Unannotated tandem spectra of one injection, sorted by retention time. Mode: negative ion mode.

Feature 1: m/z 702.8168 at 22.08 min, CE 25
112.9849=999
174.9568=356
185.8174=257
195.9268=210
278.9167=425
294.8865=519
304.9147=630
401.7008=200
430.8722=259
498.7847=240

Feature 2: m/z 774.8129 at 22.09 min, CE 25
112.9851=519
164.0210=143
174.9559=355
238.8864=153
304.9156=999
434.8755=887
502.8678=165
526.8311=160
592.7685=166
754.5757=169

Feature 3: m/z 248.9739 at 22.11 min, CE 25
112.9849=859
136.9313=13
152.9169=32
180.9114=999
180.9731=29
198.9224=80
220.9063=24
248.9740=937

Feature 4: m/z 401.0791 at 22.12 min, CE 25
81.0749=112
112.9847=717
174.9557=150
196.8885=148
248.8999=773
264.8763=235
264.9370=384
286.9577=149
293.3505=130
307.0248=209
313.0994=404
331.1113=999
333.0022=335
357.0885=872

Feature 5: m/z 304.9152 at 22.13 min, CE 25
146.9608=159
174.9560=999
248.9256=10
276.9193=15
304.9150=36

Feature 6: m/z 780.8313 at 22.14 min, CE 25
82.0028=124
112.9850=464
174.9557=226
214.0921=443
214.9174=141
237.0389=130
304.9143=999
333.8184=147
440.8319=216
508.8205=277

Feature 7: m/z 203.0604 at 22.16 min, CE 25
91.9114=12
99.9250=13
114.9383=37
118.9656=90
129.0039=11
146.9613=18
156.9991=64
158.9975=34
161.0129=999
175.0655=24
189.0091=12
201.0449=11
203.0603=236

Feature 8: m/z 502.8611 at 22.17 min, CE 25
112.9844=40
174.9561=486
189.0851=37
213.8717=124
278.9148=47
304.9152=999
366.8932=55
434.8706=126

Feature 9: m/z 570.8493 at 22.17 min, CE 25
112.9932=37
174.9559=316
199.9043=33
216.2515=40
228.0945=35
304.9150=999
366.8990=57
434.8746=387
502.9853=39

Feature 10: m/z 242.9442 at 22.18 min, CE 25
146.9608=270
148.9561=14
174.9559=999
189.0078=11

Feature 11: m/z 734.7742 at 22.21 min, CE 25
112.9849=999
121.0386=233
174.9564=499
222.1288=283
240.0806=259
242.9451=437
378.8573=345
462.8246=373

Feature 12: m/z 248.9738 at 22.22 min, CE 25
112.9849=837
136.9314=15
152.9177=31
180.9113=999
180.9722=28
198.9227=83
220.9031=29
248.9740=868

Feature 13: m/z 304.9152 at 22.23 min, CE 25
146.9608=171
174.9559=999
248.9245=10
276.9210=13
304.9147=36

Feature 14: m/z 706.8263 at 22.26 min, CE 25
102.9562=118
112.9851=258
123.9830=70
174.9565=267
213.9434=259
304.9150=999
434.8744=823
440.8322=88

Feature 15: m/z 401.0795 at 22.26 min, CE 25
112.9852=768
174.9558=190
214.1190=384
248.9013=788
264.8757=248
264.9376=486
301.9074=154
305.8989=180
313.1000=405
331.1100=999
333.0035=238
357.0903=763

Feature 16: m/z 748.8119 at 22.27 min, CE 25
112.9850=405
174.9563=275
278.9115=200
408.8192=165
408.8740=999
476.8655=400
481.0851=181

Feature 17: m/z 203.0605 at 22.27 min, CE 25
114.9381=50
118.9658=105
146.9610=16
156.9989=57
158.9967=48
161.0130=999
175.0648=31
184.9489=13
201.0446=39
203.0605=220

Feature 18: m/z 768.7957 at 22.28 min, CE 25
112.9848=638
179.9765=241
296.9091=202
304.9142=999
434.8749=631
492.9658=225
564.8345=511
649.4020=246

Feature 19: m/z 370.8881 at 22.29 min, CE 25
166.9236=999
174.9556=616
217.9337=164
234.9135=320
290.9377=152
302.8447=218

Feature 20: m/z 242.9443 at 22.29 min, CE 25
146.9608=261
148.9568=13
174.9560=999
189.0078=11

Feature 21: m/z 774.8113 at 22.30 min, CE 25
112.9850=330
152.0525=139
174.9563=263
214.0894=442
238.9859=130
304.9152=645
318.6566=131
434.8740=999
502.8629=238
544.6636=147
570.7894=207
695.6765=190
752.0117=152

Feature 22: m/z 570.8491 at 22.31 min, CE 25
89.1197=31
102.9570=33
162.1313=30
174.9560=351
278.9136=46
304.9155=999
366.8936=62
434.8755=355
485.6524=40
507.7632=36

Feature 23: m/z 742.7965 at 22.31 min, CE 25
107.1278=284
112.9847=999
214.0446=490
408.8743=354
538.8314=939

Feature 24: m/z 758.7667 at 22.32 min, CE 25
112.9850=999
174.9563=586
300.2157=277
304.9167=862
392.0497=368
418.8995=348
541.5344=311

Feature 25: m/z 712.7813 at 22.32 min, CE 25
112.9850=142
174.9563=189
216.9645=74
304.9157=999
372.9039=196
440.8311=237
440.8928=120
508.8190=236
570.3205=71

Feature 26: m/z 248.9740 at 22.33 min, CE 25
112.9849=826
136.9096=10
136.9316=12
152.9171=30
180.9112=930
180.9733=21
198.9225=62
216.0876=10
220.9058=30
248.9740=999

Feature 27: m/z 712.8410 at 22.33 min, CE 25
102.9559=82
112.9850=206
174.9562=140
215.0166=159
288.9379=74
304.9152=999
372.9055=93
410.0382=76
440.8305=225
440.8923=97
508.8174=158

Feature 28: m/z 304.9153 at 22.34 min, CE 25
146.9608=165
174.9559=999
248.9245=12
276.9208=13
304.9149=44

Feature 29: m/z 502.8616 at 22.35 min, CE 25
145.0525=30
145.8540=30
174.9559=552
278.9154=39
304.9151=999
434.8738=122

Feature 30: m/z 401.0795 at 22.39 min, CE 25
112.9846=840
180.9726=274
248.9006=999
264.8753=200
264.9373=570
286.9589=226
307.0253=219
313.0995=563
331.1118=814
333.0024=401
357.0905=722

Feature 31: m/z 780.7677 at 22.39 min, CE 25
93.9455=138
112.9853=310
116.0027=139
128.9367=123
174.9556=137
217.9330=164
291.1237=157
304.9147=999
372.9028=205
377.2184=130
418.9578=137
440.8308=229
508.8153=185
601.8599=138

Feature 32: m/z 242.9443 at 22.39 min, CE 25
146.9608=274
148.9567=15
174.9559=999
189.0080=11

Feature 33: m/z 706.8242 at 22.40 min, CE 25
94.8595=68
102.9563=85
106.9061=66
112.9852=198
174.9563=316
189.2245=64
272.7859=72
301.9024=137
304.9153=999
417.0111=106
434.8740=940
638.6110=75

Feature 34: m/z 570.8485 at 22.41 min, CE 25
112.9854=33
154.9802=23
174.9561=288
304.9151=999
357.3795=25
366.8945=33
434.8743=351
440.8314=27

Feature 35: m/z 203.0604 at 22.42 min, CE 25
114.9379=35
118.9655=92
134.9767=11
146.9607=17
156.9988=62
158.9972=51
161.0129=999
175.0658=19
184.9500=11
201.0448=19
203.0603=222

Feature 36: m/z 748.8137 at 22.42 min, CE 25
112.9853=678
174.9565=483
214.0882=619
262.9401=207
278.9174=319
304.9141=286
388.2350=232
408.8767=999
476.8606=987
544.7831=326
669.6161=224

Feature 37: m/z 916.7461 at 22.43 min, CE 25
112.9852=999
319.5687=704
541.5106=660
602.0671=603

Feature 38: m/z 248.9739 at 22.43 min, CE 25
112.9850=865
115.9827=9
136.9319=20
152.9172=24
180.9109=892
180.9732=29
198.9218=69
220.9065=32
248.9740=999

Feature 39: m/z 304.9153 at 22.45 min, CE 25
146.9608=173
174.9559=999
248.9248=14
276.9198=12
304.9149=34

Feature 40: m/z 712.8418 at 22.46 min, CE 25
112.0270=60
112.9852=220
174.9565=176
242.9460=73
243.2793=76
304.9153=999
372.9044=185
440.8304=160
440.8945=143
508.8184=182
549.6559=73
607.8472=65

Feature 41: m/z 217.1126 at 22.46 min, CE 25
87.0080=100
96.9592=638
120.9618=47
127.8701=195
133.0184=143
146.9610=299
148.9491=141
148.9572=225
159.8601=154
170.0777=45
170.8823=296
173.0491=50
175.0651=999
200.8817=52
215.1731=50
217.1126=232

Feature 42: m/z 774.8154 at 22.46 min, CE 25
112.9845=179
154.9607=124
174.9576=135
197.9407=121
304.9150=841
358.1813=135
434.8745=999
502.8679=241
570.7959=233

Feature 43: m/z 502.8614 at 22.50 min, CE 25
127.8975=23
166.8740=22
174.9560=467
199.0085=24
226.2684=22
236.9377=37
304.9151=999
366.8976=35
434.8737=126

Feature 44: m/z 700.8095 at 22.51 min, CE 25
92.9279=104
102.9559=140
112.9847=443
174.9557=317
304.9156=999
434.8724=562
437.4715=116
496.8588=137
564.8279=192
604.8279=123

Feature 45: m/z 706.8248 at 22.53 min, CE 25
112.9850=253
129.1210=64
174.9563=198
215.0607=157
304.9151=999
324.1593=73
364.3258=68
434.8747=773
502.7969=118
502.8705=100
570.7978=75

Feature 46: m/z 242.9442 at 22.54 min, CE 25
146.9608=249
148.9562=14
174.9559=999

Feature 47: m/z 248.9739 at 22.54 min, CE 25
112.9849=839
136.9320=13
152.9173=32
180.9108=851
180.9725=23
198.9217=67
213.8710=28
220.9079=18
248.9739=999

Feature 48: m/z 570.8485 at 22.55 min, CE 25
112.9848=38
161.1046=29
174.9557=342
207.1560=32
214.8094=49
260.1567=29
278.9161=57
304.9153=999
310.8746=33
434.8737=369
474.0192=29

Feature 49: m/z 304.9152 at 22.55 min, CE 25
146.9608=163
174.9559=999
248.9246=12
276.9210=13
304.9147=34

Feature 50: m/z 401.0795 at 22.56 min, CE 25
103.8936=166
112.9852=987
119.8864=191
174.9556=457
207.1054=215
214.0875=521
214.1081=220
248.9028=771
264.8766=333
264.9397=383
270.8838=244
286.9597=189
313.0996=475
331.1090=999
333.0055=333
350.8791=215
357.0906=835

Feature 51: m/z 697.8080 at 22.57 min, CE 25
97.1246=249
112.9851=999
174.9555=408
216.2134=371
216.2335=314
216.7681=234
219.0716=222
223.0686=311
342.6943=353
425.8538=266

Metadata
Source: Homo sapiens
Acquired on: ABI Sciex 6600 TripleTOF
Genotype: wild type
Strain: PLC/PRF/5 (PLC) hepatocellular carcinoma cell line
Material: Cultured cells
Run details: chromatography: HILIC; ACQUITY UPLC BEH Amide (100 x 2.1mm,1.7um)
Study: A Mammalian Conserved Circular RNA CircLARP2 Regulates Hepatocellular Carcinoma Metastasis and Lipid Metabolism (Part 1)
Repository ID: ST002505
